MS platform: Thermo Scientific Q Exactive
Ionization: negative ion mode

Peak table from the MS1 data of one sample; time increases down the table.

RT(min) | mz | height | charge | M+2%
4.47 | 222.010 | 2.3e5 | - | -
4.48 | 226.004 | 1.5e5 | - | -
4.77 | 255.985 | 1.7e5 | - | -
4.77 | 256.977 | 1.3e5 | - | -
4.79 | 332.059 | 1.2e5 | - | -
4.80 | 219.175 | 1.7e5 | - | -
5.27 | 148.040 | 3.2e5 | - | -
5.50 | 330.919 | 1.2e5 | - | -
5.59 | 119.976 | 1.5e5 | - | -
6.25 | 153.981 | 1.7e5 | - | -
6.54 | 206.040 | 5.1e5 | - | -
6.56 | 166.051 | 5.9e5 | - | -
6.59 | 205.046 | 1.3e5 | - | -
6.63 | 151.059 | 1.7e5 | - | -
6.73 | 138.056 | 3.7e5 | - | -
6.73 | 169.070 | 5.5e5 | - | -
6.73 | 122.061 | 2.3e5 | - | -
6.95 | 515.326 | 1.5e5 | - | -
6.95 | 481.322 | 1.4e5 | - | -
6.98 | 294.179 | 7.0e5 | - | -
7.01 | 236.105 | 3.2e5 | - | -
7.01 | 331.149 | 4.1e5 | 1 | -
7.01 | 221.154 | 2.4e5 | - | -
7.02 | 838.671 | 1.5e5 | 1 | -
7.15 | 83.025 | 2.9e5 | - | -
7.16 | 286.604 | 8.3e5 | 2 | -
7.16 | 294.601 | 4.7e5 | 2 | -
7.16 | 254.623 | 2.1e5 | - | -
7.16 | 267.090 | 1.2e5 | - | -
7.17 | 341.170 | 5.1e5 | 2 | -
7.17 | 348.177 | 3.8e5 | 2 | -
7.17 | 592.225 | 3.3e5 | 1 | -
7.17 | 329.170 | 3.0e5 | 2 | -
7.17 | 241.030 | 2.8e5 | - | -
7.17 | 243.046 | 1.8e5 | - | -
7.17 | 461.249 | 1.7e5 | 2 | -
7.17 | 328.162 | 5.9e5 | - | -
7.17 | 289.616 | 2.7e5 | - | -
7.17 | 335.152 | 2.4e5 | - | -
7.17 | 294.619 | 2.3e5 | - | -
7.17 | 327.959 | 2.0e5 | - | -
7.17 | 263.130 | 1.9e5 | - | -
7.17 | 349.167 | 1.6e5 | - | -
7.17 | 363.165 | 1.5e5 | - | -
7.17 | 299.076 | 1.4e5 | - | -
7.17 | 329.087 | 1.3e5 | - | -
7.17 | 177.040 | 1.3e5 | - | -
7.18 | 221.034 | 7.1e5 | - | -
7.18 | 117.019 | 4.7e5 | - | -
7.18 | 343.149 | 3.5e5 | 2 | -
7.18 | 189.004 | 3.0e5 | - | -
7.18 | 314.081 | 2.8e5 | - | -
7.18 | 626.346 | 2.8e5 | 1 | -
7.18 | 161.009 | 2.1e5 | - | -
7.18 | 357.207 | 2.0e5 | - | -
7.18 | 327.154 | 1.9e5 | - | -
7.18 | 381.058 | 1.6e5 | - | -
7.18 | 334.162 | 1.4e5 | - | -
7.18 | 317.160 | 6.9e5 | 1 | -
7.18 | 122.976 | 4.3e5 | - | -
7.18 | 208.986 | 3.7e5 | - | -
7.18 | 514.660 | 3.1e5 | - | -
7.18 | 534.305 | 2.6e5 | - | -
7.18 | 71.013 | 2.1e5 | - | -
7.18 | 297.614 | 2.0e5 | - | -
7.18 | 356.175 | 1.9e5 | 2 | -
7.18 | 488.247 | 1.8e5 | - | -
7.18 | 265.075 | 1.8e5 | - | -
7.18 | 697.357 | 1.6e5 | - | -
7.18 | 503.132 | 1.6e5 | - | -
7.18 | 226.012 | 1.4e5 | - | -
7.18 | 448.216 | 1.3e5 | - | -
7.18 | 464.247 | 1.2e5 | - | -
7.18 | 391.197 | 1.2e5 | - | -
7.18 | 506.324 | 1.2e5 | - | -
7.19 | 476.278 | 7.5e5 | 1 | -
7.19 | 544.317 | 4.4e5 | 1 | 34
7.19 | 467.155 | 4.1e5 | 1 | -
7.19 | 508.340 | 3.5e5 | - | -
7.19 | 142.998 | 3.4e5 | - | -
7.19 | 328.663 | 2.9e5 | - | -
7.19 | 576.286 | 2.8e5 | 1 | -
7.19 | 504.309 | 2.6e5 | 1 | -
7.19 | 580.360 | 2.3e5 | 1 | -
7.19 | 528.285 | 2.1e5 | - | -
7.19 | 446.201 | 1.9e5 | - | -
7.19 | 460.216 | 1.6e5 | - | -
7.19 | 242.176 | 1.6e5 | - | -
7.19 | 271.041 | 1.5e5 | - | -
7.19 | 327.181 | 1.3e5 | - | -
7.19 | 410.200 | 5.9e5 | 1 | -
7.19 | 478.294 | 4.5e5 | 1 | -
7.19 | 528.308 | 4.0e5 | 1 | -
7.19 | 296.607 | 2.5e5 | - | -
7.19 | 496.268 | 2.1e5 | - | -
7.19 | 457.236 | 1.9e5 | - | -
7.19 | 319.176 | 1.9e5 | - | -
7.19 | 462.232 | 1.6e5 | - | -
7.19 | 490.264 | 1.6e5 | - | -
7.19 | 313.238 | 1.5e5 | - | -
7.19 | 398.104 | 1.4e5 | - | -
7.19 | 535.197 | 1.3e5 | - | -
7.19 | 620.335 | 1.3e5 | - | -
7.20 | 336.159 | 6.1e5 | 2 | -
7.20 | 643.288 | 5.4e5 | 1 | -
7.20 | 568.267 | 4.3e5 | 1 | -
7.20 | 604.317 | 3.7e5 | 1 | 52
7.20 | 645.303 | 2.5e5 | - | -
7.20 | 498.262 | 2.0e5 | - | -
7.20 | 597.305 | 1.7e5 | - | -
7.20 | 412.216 | 1.5e5 | - | -
7.20 | 435.251 | 1.3e5 | - | -
7.20 | 529.912 | 1.2e5 | - | -
7.20 | 524.298 | 8.1e5 | 1 | 33
7.20 | 595.288 | 5.6e5 | 1 | -
7.20 | 544.267 | 3.0e5 | 1 | -
7.20 | 433.235 | 3.0e5 | - | -
7.20 | 542.494 | 2.3e5 | - | -
7.20 | 331.176 | 2.2e5 | - | -
7.20 | 134.894 | 1.8e5 | - | -
7.20 | 218.034 | 1.8e5 | - | -
7.20 | 270.618 | 1.6e5 | - | -
7.21 | 409.236 | 1.7e5 | - | -
7.21 | 99.009 | 1.5e5 | - | -
7.21 | 192.066 | 5.4e5 | 1 | -
7.21 | 305.160 | 3.1e5 | - | -
7.21 | 224.165 | 1.4e5 | - | -
7.21 | 144.045 | 1.4e5 | - | -
7.22 | 260.104 | 2.4e5 | - | -
7.23 | 226.996 | 4.3e5 | - | -
7.23 | 208.934 | 2.2e5 | - | -
7.23 | 315.145 | 2.0e5 | - | -
7.23 | 514.659 | 2.4e5 | - | -
7.23 | 228.993 | 1.3e5 | - | -
7.24 | 96.970 | 1.2e5 | - | -
7.25 | 571.288 | 1.5e5 | - | -
7.26 | 162.839 | 2.9e5 | - | -
7.26 | 624.994 | 1.4e5 | - | -
7.26 | 160.842 | 3.8e5 | - | -
7.28 | 625.992 | 1.5e5 | - | -
7.28 | 330.919 | 1.2e5 | - | -
7.29 | 258.921 | 1.4e5 | - | -
7.33 | 100.004 | 2.1e5 | - | -
7.33 | 162.839 | 4.1e5 | - | -
7.33 | 160.842 | 3.9e5 | - | -
7.33 | 164.836 | 1.3e5 | - | -
7.34 | 622.997 | 1.8e5 | - | -
7.34 | 569.993 | 1.7e5 | - | -
7.36 | 231.077 | 2.6e5 | - | -
7.37 | 661.275 | 3.7e5 | 1 | -
7.37 | 330.134 | 1.3e5 | - | -
7.38 | 530.279 | 6.2e5 | 1 | -
7.43 | 786.334 | 1.6e5 | - | -
7.44 | 178.051 | 3.1e5 | - | -
7.45 | 594.240 | 1.4e5 | - | -
7.46 | 834.676 | 1.4e5 | - | -
7.46 | 585.996 | 1.2e5 | - | -
7.47 | 696.330 | 1.3e5 | - | -
7.47 | 141.029 | 1.4e5 | - | -
7.47 | 70.965 | 1.3e5 | - | -
7.50 | 291.075 | 1.8e5 | - | -
7.52 | 172.098 | 1.9e5 | - | -
7.52 | 675.002 | 1.4e5 | - | -
7.53 | 462.286 | 2.8e5 | 1 | -
7.53 | 801.338 | 1.9e5 | - | -
7.53 | 497.991 | 1.3e5 | - | -
7.53 | 781.673 | 1.2e5 | - | -
7.54 | 326.110 | 2.4e5 | - | -
7.54 | 623.996 | 2.4e5 | - | -
7.54 | 498.262 | 8.4e5 | 1 | 32
7.54 | 837.339 | 3.9e5 | - | -
7.54 | 732.664 | 1.3e5 | - | -
7.55 | 243.062 | 5.5e5 | - | -
7.55 | 660.662 | 1.7e5 | - | -
7.55 | 839.503 | 1.4e5 | - | -
7.55 | 728.670 | 1.3e5 | - | -
7.55 | 594.498 | 1.2e5 | - | -
7.55 | 642.994 | 1.9e5 | - | -
7.55 | 643.660 | 1.4e5 | - | -
7.56 | 554.656 | 1.8e5 | - | -
7.56 | 598.492 | 1.6e5 | - | -
7.56 | 502.274 | 2.8e5 | - | -
7.57 | 500.278 | 7.8e5 | - | -
7.57 | 160.842 | 3.6e5 | - | -
7.57 | 263.628 | 1.7e5 | - | -
7.57 | 694.999 | 1.3e5 | - | -
7.58 | 162.839 | 3.5e5 | - | -
7.59 | 158.082 | 1.9e5 | - | -
7.59 | 277.129 | 1.7e5 | - | -
7.59 | 623.330 | 1.3e5 | - | -
7.59 | 528.263 | 3.0e5 | - | -
7.59 | 501.281 | 2.4e5 | - | -
7.59 | 606.327 | 2.1e5 | - | -
7.59 | 499.323 | 1.2e5 | - | -
7.60 | 70.965 | 1.2e5 | - | -
7.61 | 570.992 | 2.2e5 | - | -
7.61 | 541.495 | 1.4e5 | - | -
7.61 | 605.662 | 1.7e5 | - | -
7.62 | 360.977 | 1.7e5 | - | -
7.63 | 804.000 | 1.6e5 | - | -
7.63 | 534.324 | 1.4e5 | - | -
7.63 | 871.343 | 1.3e5 | - | -
7.63 | 875.336 | 1.3e5 | - | -
7.63 | 438.484 | 4.0e5 | - | -
7.63 | 692.004 | 2.3e5 | - | -
7.63 | 835.342 | 2.0e5 | - | -
7.63 | 587.994 | 1.8e5 | - | -
7.63 | 802.669 | 1.8e5 | - | -
7.63 | 589.325 | 1.6e5 | - | -
7.63 | 661.328 | 1.5e5 | - | -
7.64 | 489.490 | 6.7e5 | - | -
7.64 | 837.006 | 3.4e5 | - | -
7.64 | 730.667 | 1.9e5 | - | -
7.64 | 836.507 | 1.5e5 | - | -
7.64 | 555.321 | 1.2e5 | - | -
7.64 | 445.321 | 5.7e5 | - | -
7.64 | 693.335 | 5.3e5 | - | -
7.64 | 840.002 | 3.0e5 | - | -
7.64 | 514.660 | 2.1e5 | - | -
7.64 | 766.668 | 1.9e5 | - | -
7.64 | 621.998 | 1.8e5 | - | -
7.64 | 411.317 | 1.8e5 | - | -
7.65 | 358.980 | 8.5e5 | - | -
7.65 | 410.651 | 2.2e5 | - | -
7.65 | 586.662 | 1.4e5 | - | -
7.65 | 460.992 | 9.2e5 | - | -
7.65 | 304.978 | 2.4e5 | - | -
7.65 | 658.665 | 2.4e5 | - | -
7.65 | 731.000 | 1.3e5 | - | -
7.66 | 300.984 | 3.5e5 | - | -
7.66 | 481.322 | 3.3e5 | - | -
7.66 | 514.993 | 2.8e5 | - | -
7.66 | 731.999 | 2.2e5 | - | -
7.66 | 676.999 | 2.1e5 | - | -
7.66 | 137.986 | 2.0e5 | - | -
7.66 | 282.039 | 1.4e5 | - | -
7.66 | 876.002 | 1.3e5 | - | -
7.67 | 246.991 | 2.2e5 | - | -
7.68 | 258.055 | 3.3e5 | - | -
7.68 | 141.973 | 1.2e5 | - | -
7.69 | 406.990 | 2.3e5 | - | -
7.71 | 677.665 | 1.7e5 | - | -
7.71 | 698.660 | 1.5e5 | - | -
7.72 | 408.654 | 2.1e5 | - | -
7.72 | 782.339 | 2.0e5 | - | -
7.72 | 840.668 | 1.7e5 | - | -
7.73 | 839.003 | 2.7e5 | - | -
7.73 | 501.652 | 2.4e5 | - | -
7.73 | 146.028 | 1.4e5 | - | -
7.73 | 392.318 | 1.3e5 | - | -
7.73 | 459.993 | 2.1e5 | - | -
7.73 | 729.336 | 1.7e5 | - | -
7.73 | 676.333 | 1.7e5 | - | -
7.73 | 622.664 | 1.5e5 | - | -
7.74 | 785.668 | 2.0e5 | - | -
7.74 | 568.995 | 1.9e5 | - | -
7.74 | 530.279 | 1.8e5 | 1 | -
7.74 | 502.318 | 1.4e5 | - | -
7.74 | 160.842 | 6.6e5 | - | -
7.74 | 162.839 | 6.5e5 | - | -
7.74 | 98.025 | 4.1e5 | - | -
7.74 | 164.836 | 2.4e5 | - | -
7.74 | 595.497 | 1.9e5 | - | -
7.74 | 87.999 | 1.2e5 | - | -
7.74 | 927.673 | 1.2e5 | - | -
7.76 | 146.967 | 4.6e5 | - | -
7.76 | 786.998 | 1.5e5 | - | -
7.76 | 131.035 | 1.3e5 | - | -
7.77 | 767.334 | 1.6e5 | - | -
7.77 | 781.007 | 1.3e5 | - | -
7.77 | 870.676 | 1.2e5 | - | -
7.77 | 480.656 | 3.4e5 | - | -
7.77 | 697.995 | 2.5e5 | - | -
7.77 | 659.996 | 2.2e5 | - | -
7.77 | 640.331 | 2.2e5 | - | -
7.77 | 518.987 | 2.1e5 | - | -
7.77 | 694.333 | 1.3e5 | - | -
7.78 | 303.070 | 7.3e5 | - | -
7.78 | 252.973 | 4.9e5 | - | -
7.78 | 426.322 | 4.0e5 | - | -
7.78 | 553.324 | 4.0e5 | - | -
7.78 | 405.992 | 2.4e5 | - | -
7.78 | 413.980 | 2.1e5 | - | -
7.78 | 766.003 | 1.8e5 | - | -
7.78 | 515.326 | 3.4e5 | 1 | -
7.78 | 461.657 | 1.9e5 | - | -
7.78 | 307.974 | 1.9e5 | - | -
7.79 | 499.656 | 8.6e5 | - | -
7.79 | 517.989 | 6.7e5 | - | -
7.79 | 491.487 | 5.1e5 | - | -
7.79 | 466.983 | 3.6e5 | - | -
7.79 | 496.327 | 2.7e5 | - | -
7.79 | 412.981 | 2.3e5 | - | -
7.79 | 731.332 | 2.3e5 | - | -
7.79 | 803.335 | 1.5e5 | - | -
7.79 | 483.319 | 1.4e5 | - | -
7.79 | 728.669 | 1.3e5 | - | -
7.79 | 329.981 | 1.3e5 | - | -
7.79 | 427.653 | 5.3e5 | - | -
7.79 | 317.162 | 1.7e5 | - | -
7.79 | 249.977 | 1.3e5 | - | -
7.79 | 657.333 | 1.2e5 | - | -
7.80 | 659.330 | 2.3e5 | - | -
7.80 | 274.482 | 2.4e5 | - | -
7.80 | 596.495 | 2.0e5 | - | -
7.81 | 353.987 | 8.4e5 | - | -
7.81 | 552.658 | 4.0e5 | - | -
7.81 | 428.985 | 3.9e5 | - | -
7.81 | 326.487 | 2.7e5 | - | -
7.81 | 519.986 | 2.3e5 | - | -
7.81 | 533.659 | 1.3e5 | - | -
7.81 | 297.098 | 1.2e5 | - | -
7.81 | 927.008 | 1.2e5 | - | -
7.82 | 411.983 | 7.3e5 | - | -
7.82 | 410.984 | 6.9e5 | - | -
7.82 | 437.486 | 6.9e5 | - | -
7.82 | 497.658 | 6.7e5 | - | -
7.82 | 692.669 | 3.5e5 | 1 | -
7.82 | 513.995 | 3.2e5 | - | -
7.82 | 447.318 | 2.6e5 | - | -
7.82 | 872.008 | 1.9e5 | - | -
7.82 | 159.085 | 1.3e5 | - | -
7.82 | 443.990 | 3.6e5 | - | -
7.82 | 446.652 | 3.5e5 | - | -
7.82 | 305.067 | 2.6e5 | - | -
7.82 | 518.654 | 2.4e5 | - | -
7.82 | 386.480 | 1.8e5 | - | -
7.82 | 70.965 | 1.5e5 | - | -
7.82 | 497.991 | 1.4e5 | - | -
7.82 | 835.009 | 1.4e5 | - | -
7.82 | 180.946 | 1.2e5 | - | -
7.83 | 305.977 | 8.0e5 | - | -
7.83 | 380.489 | 3.4e5 | - | -
7.83 | 429.650 | 2.6e5 | - | -
7.83 | 425.656 | 2.3e5 | - | -
7.83 | 764.671 | 1.8e5 | - | -
7.83 | 356.482 | 1.3e5 | - | -
7.84 | 784.336 | 2.6e5 | - | -
7.84 | 874.005 | 1.9e5 | - | -
7.84 | 604.996 | 1.7e5 | - | -
7.84 | 607.658 | 1.4e5 | - | -
7.84 | 166.018 | 1.3e5 | - | -
7.85 | 91.967 | 8.8e5 | - | -
7.85 | 479.991 | 2.9e5 | - | -
7.85 | 127.943 | 8.4e5 | - | -
7.85 | 276.479 | 4.6e5 | - | -
7.85 | 277.478 | 3.5e5 | - | -
7.85 | 730.002 | 2.9e5 | - | -
7.85 | 359.978 | 2.5e5 | - | -
7.85 | 392.983 | 1.2e5 | - | -
7.86 | 128.035 | 5.9e5 | - | -
7.86 | 465.984 | 3.7e5 | - | -
7.86 | 838.670 | 3.4e5 | - | -
7.86 | 640.997 | 2.1e5 | - | -
7.86 | 836.673 | 3.3e5 | - | -
7.86 | 543.492 | 2.0e5 | - | -
7.86 | 479.325 | 2.0e5 | - | -
7.86 | 838.504 | 1.9e5 | - | -
7.86 | 587.328 | 1.9e5 | - | -
7.86 | 802.004 | 1.9e5 | - | -
7.86 | 873.340 | 1.9e5 | - | -
7.87 | 381.487 | 7.3e5 | - | -
7.87 | 110.917 | 5.1e5 | - | -
7.87 | 208.061 | 4.4e5 | - | -
7.87 | 551.993 | 4.2e5 | - | -
7.87 | 785.002 | 3.1e5 | - | -
7.87 | 439.483 | 2.4e5 | - | -
7.87 | 657.999 | 1.9e5 | - | -
7.87 | 765.338 | 1.8e5 | - | -
7.87 | 140.923 | 1.5e5 | - | -
7.87 | 142.919 | 1.4e5 | - | -
7.87 | 278.476 | 1.4e5 | - | -
7.87 | 500.654 | 1.4e5 | - | -
7.87 | 545.489 | 1.4e5 | 1 | -
7.87 | 768.665 | 1.4e5 | - | -
7.87 | 784.003 | 1.3e5 | - | -
7.87 | 783.671 | 2.4e5 | - | -
7.87 | 178.949 | 2.0e5 | - | -
7.87 | 800.672 | 1.7e5 | - | -
7.87 | 141.030 | 1.5e5 | - | -
7.87 | 143.028 | 1.3e5 | - | -
7.87 | 678.996 | 1.3e5 | - | -
7.88 | 695.332 | 8.1e5 | - | -
7.88 | 444.655 | 4.4e5 | - | -
7.88 | 275.481 | 4.3e5 | - | -
7.88 | 642.329 | 2.4e5 | - | -
7.88 | 639.666 | 1.7e5 | - | -
7.88 | 141.029 | 1.6e5 | - | -
7.88 | 519.320 | 1.5e5 | - | -
7.88 | 946.007 | 1.5e5 | - | -
7.88 | 534.324 | 1.4e5 | - | -
7.88 | 383.484 | 9.7e5 | - | -
7.88 | 498.990 | 9.3e5 | - | -
7.88 | 463.987 | 8.6e5 | - | -
7.88 | 461.990 | 7.8e5 | - | -
7.88 | 490.489 | 7.3e5 | - | -
7.88 | 694.666 | 7.3e5 | 1 | 73
7.88 | 436.487 | 7.0e5 | - | -
7.88 | 435.489 | 6.8e5 | - | -
7.88 | 488.492 | 5.8e5 | - | -
